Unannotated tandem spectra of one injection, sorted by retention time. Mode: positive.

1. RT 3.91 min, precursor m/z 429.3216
strong (>30%): 86.102 157.137 185.133
medium (5-30%): 107.053 110.075 116.074 120.084 136.082 137.064 158.141 180.106 181.109 199.185 201.127 236.129 245.189 309.085 427.230

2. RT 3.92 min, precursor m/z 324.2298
strong (>30%): 86.101 105.075 131.090 133.105 147.121 149.100 175.115
medium (5-30%): 91.059 93.075 107.053 107.090 109.069 119.089 129.074 132.105 151.080 151.115 193.125

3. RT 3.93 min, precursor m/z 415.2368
strong (>30%): 107.053 137.064 220.136 237.163 250.147 267.174
medium (5-30%): 72.087 86.101 120.085 138.066 143.122 149.064 171.116 179.074 221.140 238.166 251.150 268.176

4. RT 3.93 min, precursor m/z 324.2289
strong (>30%): 105.074 131.090 133.105 147.122
medium (5-30%): 86.101 91.060 93.075 107.053 109.070 119.090 132.107 147.083 149.101 151.080 151.115 157.105 175.116 193.127

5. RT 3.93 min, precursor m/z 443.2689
strong (>30%): 206.121 295.205
medium (5-30%): 86.102 107.055 130.127 207.124 277.194 278.178 296.207
weak (<5%): 72.087 110.076 131.130 137.063 149.063 173.134 267.175 279.182 441.212

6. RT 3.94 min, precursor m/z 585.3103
strong (>30%): 166.054
medium (5-30%): 86.101 120.085 122.064 126.060 138.059 167.057 295.168 541.267
weak (<5%): 108.050 116.075 170.121 251.142 263.143 296.171 323.163 342.206 542.272

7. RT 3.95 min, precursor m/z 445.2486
strong (>30%): 137.064 250.147 267.173
medium (5-30%): 72.086 138.067 179.074 251.150 268.177
weak (<5%): 206.121

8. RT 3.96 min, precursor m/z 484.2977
strong (>30%): 206.121 318.221 336.232 484.303
medium (5-30%): 86.101 107.054 110.076 156.080 171.153 207.124 277.193 319.213 337.234 438.300 482.287
weak (<5%): 114.096 120.086 215.142

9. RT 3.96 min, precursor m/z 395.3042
strong (>30%): 86.102 120.084 147.085 342.245 359.271 377.283
medium (5-30%): 119.089 151.081 159.086 187.114 187.149 189.096 215.110 243.177 255.178 271.174 360.266 378.283

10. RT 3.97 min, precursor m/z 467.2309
strong (>30%): 110.076 156.080
medium (5-30%): 86.100 120.085 137.064 159.096 187.147 242.098 244.099 250.148 258.113 302.126 406.130 450.300 452.191 453.194
weak (<5%): 157.086 408.107

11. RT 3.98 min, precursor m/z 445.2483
strong (>30%): 137.064 250.147 267.173
medium (5-30%): 72.086 138.067 179.074 251.150 268.176
weak (<5%): 249.163

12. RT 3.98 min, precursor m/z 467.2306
strong (>30%): 110.075 156.081
medium (5-30%): 86.102 120.085 157.084 187.148 244.101 258.114 452.193
weak (<5%): 137.062 147.119 159.094 242.100 250.146 316.145 350.208 404.296 453.197

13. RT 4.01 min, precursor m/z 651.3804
strong (>30%): 264.126 282.137 311.178 339.173 341.189 359.199 369.184 377.210 387.194 452.256 482.267 500.278
medium (5-30%): 229.158 261.163 360.203 388.197 405.205 597.329

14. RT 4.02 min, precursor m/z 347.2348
strong (>30%): 273.171 345.191
medium (5-30%): 145.103 157.105 159.121 274.174
weak (<5%): 107.090 120.085 121.106 131.091 147.121 161.136 173.135 228.049 275.176 309.087 311.201 329.214

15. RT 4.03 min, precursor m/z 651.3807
strong (>30%): 264.126 282.136 311.178 339.173 341.189 359.199 369.183 377.210 387.194 405.205 452.256 482.268
medium (5-30%): 229.159 261.163 360.202 388.197 500.277 597.330

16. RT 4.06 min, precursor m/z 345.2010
strong (>30%): 273.170
medium (5-30%): 274.173

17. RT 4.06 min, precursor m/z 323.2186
strong (>30%): 103.080 131.075
medium (5-30%): 85.070 95.090 105.074 119.089 132.079 133.104 138.094 147.120 148.079 149.082 160.081 166.090 182.121 195.090 196.095 283.205

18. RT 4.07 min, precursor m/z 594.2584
strong (>30%): 335.240 460.254 462.268 478.264 479.268
medium (5-30%): 126.026 208.067 227.146 229.161 253.162 317.229 336.243 337.254 352.161 353.250 461.258 463.271 480.274

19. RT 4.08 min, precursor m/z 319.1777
strong (>30%): 148.080 166.090 194.085
medium (5-30%): 106.068 124.081 134.064 135.071 149.085 176.074 195.087 259.147
weak (<5%): 107.076 120.085 132.085 136.078 167.093 231.154 273.164

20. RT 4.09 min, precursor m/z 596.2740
strong (>30%): 337.255 462.269 463.273
medium (5-30%): 126.026 199.151 208.067 209.136 213.167 227.146 319.245 335.240 338.259 460.253 464.271 478.264 480.278
weak (<5%): 159.121 227.182

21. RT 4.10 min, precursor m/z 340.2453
strong (>30%): 103.079 130.069 131.074
medium (5-30%): 59.056 86.102 91.058 111.084 112.085 119.090 123.045 133.104 136.078 149.100 164.074 167.072 182.084 271.152 273.164

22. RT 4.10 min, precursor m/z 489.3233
strong (>30%): 120.085 233.168 261.163
medium (5-30%): 86.101 116.074 229.158 234.170 262.167
weak (<5%): 70.071 121.087 180.107 199.185 221.046 230.161 263.143 374.242

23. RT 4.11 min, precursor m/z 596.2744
strong (>30%): 337.255 462.269 463.273
medium (5-30%): 126.026 199.152 208.067 209.136 213.167 227.146 227.182 319.245 338.259 464.271 480.280
weak (<5%): 159.121 241.198 320.247 352.160

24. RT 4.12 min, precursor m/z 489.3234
strong (>30%): 86.101 120.085 233.168 261.163
medium (5-30%): 116.075 229.158 234.172 262.167
weak (<5%): 87.105 121.090 180.106 199.186 227.177 374.247

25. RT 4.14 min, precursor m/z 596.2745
strong (>30%): 337.255 462.269 463.273
medium (5-30%): 126.026 199.151 208.067 209.135 213.167 227.146 227.183 319.245 338.258 464.271 480.280
weak (<5%): 159.121 241.199 320.249 352.160

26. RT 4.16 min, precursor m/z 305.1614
strong (>30%): 146.065 180.106
medium (5-30%): 86.100 120.086 124.078 128.055 147.068 174.060 201.143 212.110 229.135 243.120 257.131
weak (<5%): 132.050 138.095 157.104 215.123 259.145

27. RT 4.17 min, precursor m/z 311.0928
strong (>30%): 108.049 156.015 156.081
medium (5-30%): 92.054 154.065 155.073 157.084 173.062 218.026 245.106
weak (<5%): 109.052 110.065 125.062 127.055 141.057 230.083

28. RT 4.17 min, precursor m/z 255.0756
strong (>30%): 137.027 181.068 199.079 227.074
medium (5-30%): 91.058 128.064 129.073 131.052 152.067 153.073 171.086 200.082 209.068 228.074 237.059
weak (<5%): 110.077 184.057 198.069

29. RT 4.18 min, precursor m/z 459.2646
strong (>30%): 86.102 137.063 264.160 281.189
medium (5-30%): 104.058 120.085 126.027 133.035 150.063 180.104 185.167 187.150 199.150 209.137 241.197 245.190 282.190 337.251

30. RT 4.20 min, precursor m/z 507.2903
strong (>30%): 126.026 221.158 382.261
medium (5-30%): 85.033 116.075 119.089 120.085 137.100 144.106 175.151 185.136 203.147 222.160 323.187 346.171 381.276 383.264 435.260

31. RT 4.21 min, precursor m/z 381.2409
strong (>30%): 147.048 147.121 175.115 193.126
medium (5-30%): 91.058 105.074 119.089 148.052 148.124 165.132 176.119 194.130 208.102 235.146 327.199 345.207 346.211 363.219

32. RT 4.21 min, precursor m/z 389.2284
strong (>30%): 317.195
medium (5-30%): 318.200
weak (<5%): 109.106 120.087 123.121 145.104 225.170 259.150 344.113 371.261

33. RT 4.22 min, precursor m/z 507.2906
strong (>30%): 126.026 221.157 382.261
medium (5-30%): 85.033 86.101 116.075 119.089 120.085 137.099 144.105 175.153 185.136 203.147 222.161 346.171 381.276 383.264 435.259

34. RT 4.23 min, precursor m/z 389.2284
strong (>30%): 317.196
medium (5-30%): 318.198
weak (<5%): 81.077 95.053 121.105 123.087 135.121 137.100 147.119 163.116 202.035 344.115 353.248

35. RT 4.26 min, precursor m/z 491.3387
strong (>30%): 86.101 120.085 184.076 233.168 261.163 410.257
medium (5-30%): 116.075 121.089 123.047 159.095 166.088 185.168 213.161 229.158 234.173 249.151 263.144 279.173

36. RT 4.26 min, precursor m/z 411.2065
strong (>30%): 145.032 147.048 177.058
medium (5-30%): 117.038 178.062 235.148 265.157
weak (<5%): 119.053 146.035 148.052 149.064 218.122 248.130

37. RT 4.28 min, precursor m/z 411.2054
strong (>30%): 145.033 147.048 177.058
medium (5-30%): 117.038 178.062 235.149 265.158
weak (<5%): 119.053 146.036 148.052 149.064 218.122 248.129 409.221

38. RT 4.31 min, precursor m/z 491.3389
strong (>30%): 86.102 120.085 184.078 185.169 213.164 279.174
medium (5-30%): 72.086 85.034 116.075 166.089 186.171 199.184 214.168 227.180 233.169 280.179 293.214 491.342

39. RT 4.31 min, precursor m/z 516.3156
strong (>30%): 126.026 337.255 355.266 462.270
medium (5-30%): 135.122 147.121 159.121 161.136 173.135 199.152 208.068 213.166 229.160 319.246 338.257 356.269 463.273 480.278

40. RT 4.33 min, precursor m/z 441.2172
strong (>30%): 145.032 177.058
medium (5-30%): 178.062 265.158
weak (<5%): 117.038 146.035 149.064

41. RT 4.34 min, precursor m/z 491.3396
strong (>30%): 120.085 184.077
medium (5-30%): 86.101 93.075 95.091 116.076 185.168 202.110 213.164 233.168 261.166 263.143 279.173 343.164 344.171 349.150 367.163 489.327

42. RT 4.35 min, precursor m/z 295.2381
strong (>30%): 110.065 124.080 125.087 164.075 211.127 225.144 285.162
medium (5-30%): 126.095 136.079 151.114 163.118 166.090 180.107 269.133 270.141 271.148 283.146 286.168

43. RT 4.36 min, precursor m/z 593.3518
strong (>30%): 343.168 344.175
medium (5-30%): 345.178 466.236 467.242 468.251 469.258 591.319
weak (<5%): 470.262

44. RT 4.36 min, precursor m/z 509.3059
strong (>30%): 126.026 259.194 384.277 385.282
medium (5-30%): 85.033 144.106 162.116 177.167 195.176 240.201 260.197 297.208 325.204 330.177 348.187 383.294 385.141
weak (<5%): 180.106

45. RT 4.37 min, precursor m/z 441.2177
strong (>30%): 177.058
medium (5-30%): 145.032 178.063 251.183 265.159 269.194 270.199
weak (<5%): 86.103 117.038 131.085 145.108 146.035 149.064 195.121 206.120 297.188 315.198 439.313

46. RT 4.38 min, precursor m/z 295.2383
strong (>30%): 110.064 124.079 136.080 164.074 211.125 225.141 285.165
medium (5-30%): 91.061 125.087 126.094 151.115 180.103 211.077 212.135 270.138 271.145 283.147 286.167

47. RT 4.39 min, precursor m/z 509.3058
strong (>30%): 126.026 384.276 385.282
medium (5-30%): 85.033 120.085 130.089 144.106 180.106 255.173 259.193 297.210 330.176 337.174 348.191 383.291 385.144 471.291 507.309

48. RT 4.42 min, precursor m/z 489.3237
strong (>30%): 120.085 233.168 261.163
medium (5-30%): 86.101 116.075 121.089 229.158 234.172 262.165
weak (<5%): 230.160 374.247

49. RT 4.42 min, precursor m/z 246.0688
strong (>30%): 228.050
medium (5-30%): 182.063 184.078 194.063 212.073 229.054
weak (<5%): 145.069 154.069 160.081 166.069 167.076 173.089 176.057 195.073 200.056 204.052 213.081 230.046

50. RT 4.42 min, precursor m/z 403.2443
strong (>30%): 331.211
medium (5-30%): 228.052 332.215
weak (<5%): 246.117

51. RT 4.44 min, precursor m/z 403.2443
strong (>30%): 331.212
medium (5-30%): 332.215
weak (<5%): 333.216

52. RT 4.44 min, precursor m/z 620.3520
strong (>30%): 206.121 277.195 454.272 455.270 466.235 472.282
medium (5-30%): 207.124 250.148 278.198 373.176 442.274 456.267 465.228 467.241 468.251 473.286 540.006 591.319

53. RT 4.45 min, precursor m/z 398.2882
strong (>30%): 131.074
medium (5-30%): 103.081 110.075 117.093 132.079 175.136 331.212 344.260 346.275 361.282
weak (<5%): 86.101 95.089 147.087 263.087 363.303 364.293 381.309 396.243

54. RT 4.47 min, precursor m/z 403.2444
strong (>30%): 331.212
medium (5-30%): 332.215
weak (<5%): 333.218

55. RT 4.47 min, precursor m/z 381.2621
strong (>30%): 131.074
medium (5-30%): 103.080 113.064 117.094 121.103 132.077 133.105 147.082 147.120 159.121 171.121 185.133 213.132 231.143 379.262
weak (<5%): 105.075 120.087 159.084

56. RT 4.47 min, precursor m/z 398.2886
strong (>30%): 131.075
medium (5-30%): 103.079 132.078 331.212
weak (<5%): 85.070 117.094 133.106 135.086 175.138 189.117 201.132 381.317

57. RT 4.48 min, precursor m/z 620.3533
strong (>30%): 206.121 250.111 277.195 373.178 454.273 464.220 465.228 466.235 467.238 472.282 540.006 591.320
medium (5-30%): 299.142 363.194 374.182 468.253 477.986 589.301

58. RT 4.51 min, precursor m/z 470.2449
strong (>30%): 345.147
medium (5-30%): 261.126 346.150
weak (<5%): 120.084 145.105 147.120 156.080 164.075 180.106 228.051 327.138 347.154 468.312

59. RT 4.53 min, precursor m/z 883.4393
strong (>30%): 323.094 439.188 617.251 618.254
medium (5-30%): 250.147 267.173 315.137 324.097 422.161 437.173 440.192 493.199 589.257 590.258 615.235 619.255
weak (<5%): 423.165 616.237

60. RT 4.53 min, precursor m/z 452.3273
strong (>30%): 110.076 137.064 156.080 406.309
medium (5-30%): 112.091 119.091 133.033 145.104 149.099 175.040 213.164 253.198 271.209 351.089 407.311 408.324 450.235 450.295

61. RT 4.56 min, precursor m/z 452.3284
strong (>30%): 110.076 156.080 406.311
medium (5-30%): 107.089 109.106 112.091 121.106 137.065 145.105 157.106 159.121 253.197 271.210 395.302 397.312 407.313 449.258 450.302

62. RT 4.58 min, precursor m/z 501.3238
strong (>30%): 217.173 245.168 273.162
medium (5-30%): 86.102 98.101 116.075 132.085 134.101 218.176 229.158 246.171 274.165
weak (<5%): 120.086 135.107 345.145 353.248 386.245 462.267

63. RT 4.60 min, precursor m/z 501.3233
strong (>30%): 98.101 217.174 245.168 273.163
medium (5-30%): 86.101 116.075 132.085 134.101 218.178 229.158 246.170 274.166
weak (<5%): 99.105 126.028 147.120 209.134 230.159 484.353

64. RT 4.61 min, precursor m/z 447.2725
strong (>30%): 375.238
medium (5-30%): 93.073 109.105 134.031 136.065 145.105 147.121 149.138 159.122 165.095 231.051 248.078 263.200 271.206 279.234 291.198 309.089 376.240

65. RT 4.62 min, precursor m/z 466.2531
strong (>30%): 181.137 225.163
medium (5-30%): 86.101 112.079 126.026 145.105 156.082 159.121 169.138 192.107 201.169 215.183 226.167 253.159 273.167 279.174 339.270 464.284

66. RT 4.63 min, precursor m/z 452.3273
strong (>30%): 110.075 156.081 406.309
medium (5-30%): 95.089 107.090 112.091 145.105 147.122 159.121 213.166 253.194 283.204 337.216 355.225 397.312 407.311 408.327 415.320

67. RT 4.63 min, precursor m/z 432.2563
strong (>30%): 228.051 229.059
medium (5-30%): 109.106 146.032 159.121 160.046 162.116 165.094 240.110 258.117 286.115 291.198 293.216 304.124 310.238 368.228 414.230 415.236

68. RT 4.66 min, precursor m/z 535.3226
strong (>30%): 126.026 249.188 410.293
medium (5-30%): 85.033 121.106 133.105 137.101 144.106 147.121 213.167 231.178 250.191 337.256 351.218 374.201 409.309 411.295 462.269

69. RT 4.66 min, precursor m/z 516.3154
strong (>30%): 337.256 462.269
medium (5-30%): 126.026 147.121 159.121 185.137 199.151 208.067 209.136 211.151 213.167 227.146 227.182 229.162 319.245 338.259 463.274 464.270

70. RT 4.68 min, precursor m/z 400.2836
strong (>30%): 85.033 137.100 175.152 185.137 203.146 221.157 228.051
medium (5-30%): 97.070 107.091 111.085 119.090 123.085 131.053 144.106 147.120 161.137 222.160 331.210

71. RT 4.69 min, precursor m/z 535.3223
strong (>30%): 126.026 249.188 410.293 411.296 463.289
medium (5-30%): 85.033 121.105 133.104 137.101 144.107 147.120 151.116 213.167 337.259 351.224 409.307 462.270 464.293

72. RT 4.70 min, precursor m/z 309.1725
strong (>30%): 144.086
medium (5-30%): 93.075 95.089 105.074 107.053 107.090 123.087 131.091 133.104 135.087 135.120 137.062 143.074 145.088 182.121
weak (<5%): 109.105

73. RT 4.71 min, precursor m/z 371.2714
strong (>30%): 119.090 145.105 157.104 159.121 259.172 353.251
medium (5-30%): 107.091 121.105 133.104 147.119 173.135 197.135 199.151 211.153 213.168 252.190 253.196 335.242

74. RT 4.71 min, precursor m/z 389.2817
strong (>30%): 145.105 159.121 353.249 371.260
medium (5-30%): 107.091 133.105 147.122 157.105 173.135 197.135 211.152 245.157 252.191 253.196 259.173 335.238 354.253 372.263

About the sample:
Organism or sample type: Mus musculus
MS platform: impact
Preparation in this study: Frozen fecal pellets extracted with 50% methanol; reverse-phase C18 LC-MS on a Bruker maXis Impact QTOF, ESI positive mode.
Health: Chagas disease (infected)
Time: day 64 post-infection
Material: feces
Extract: 50% methanol
Treatment: Trypanosoma cruzi infection (CL+Luc)
Latitude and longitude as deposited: 32.84 N, 117.26 W
Method: LC-MS C18 positive ESI, maXis Impact
Infection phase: post
